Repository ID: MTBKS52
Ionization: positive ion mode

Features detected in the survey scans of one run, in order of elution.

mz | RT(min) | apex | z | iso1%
651.677 | 16.95 | 2.0e1 | - | -
506.483 | 16.95 | 1.4e1 | - | -
587.521 | 16.95 | 1.2e1 | - | -
527.546 | 16.95 | 9.3e0 | - | -
620.627 | 16.95 | 2.8e1 | - | -
562.541 | 16.95 | 2.7e1 | - | -
642.606 | 16.95 | 1.7e1 | - | -
149.932 | 16.95 | 9.1e0 | - | -
545.480 | 16.96 | 1.2e1 | - | -
704.224 | 16.97 | 3.2e1 | - | -
592.587 | 16.97 | 2.9e1 | - | -
556.588 | 16.97 | 1.3e1 | - | -
102.096 | 16.97 | 1.2e1 | - | -
671.634 | 16.97 | 1.2e1 | - | -
243.885 | 16.97 | 7.1e0 | - | -
680.705 | 16.98 | 2.2e1 | - | -
268.266 | 16.98 | 1.7e1 | - | -
105.960 | 16.98 | 1.2e1 | - | -
211.171 | 16.99 | 3.0e1 | - | -
928.267 | 16.99 | 7.1e0 | - | -
229.199 | 17.00 | 2.9e1 | - | -
658.625 | 17.00 | 2.1e1 | - | -
613.539 | 17.00 | 1.8e1 | - | -
811.699 | 17.00 | 9.1e0 | - | -
523.505 | 17.01 | 1.0e1 | - | -
112.087 | 17.01 | 1.5e1 | - | -
618.604 | 17.02 | 3.4e1 | - | -
550.537 | 17.02 | 3.0e1 | - | -
670.656 | 17.02 | 1.5e1 | - | -
136.028 | 17.02 | 1.3e1 | - | -
173.082 | 17.02 | 9.6e0 | - | -
497.482 | 17.02 | 8.1e0 | - | -
391.292 | 17.03 | 2.9e1 | - | -
520.484 | 17.03 | 2.1e1 | - | -
149.030 | 17.03 | 1.4e1 | - | -
593.589 | 17.04 | 3.0e1 | - | -
563.520 | 17.04 | 2.1e1 | - | -
591.569 | 17.05 | 2.8e1 | - | -
355.292 | 17.05 | 2.0e1 | - | -
570.590 | 17.05 | 1.9e1 | - | -
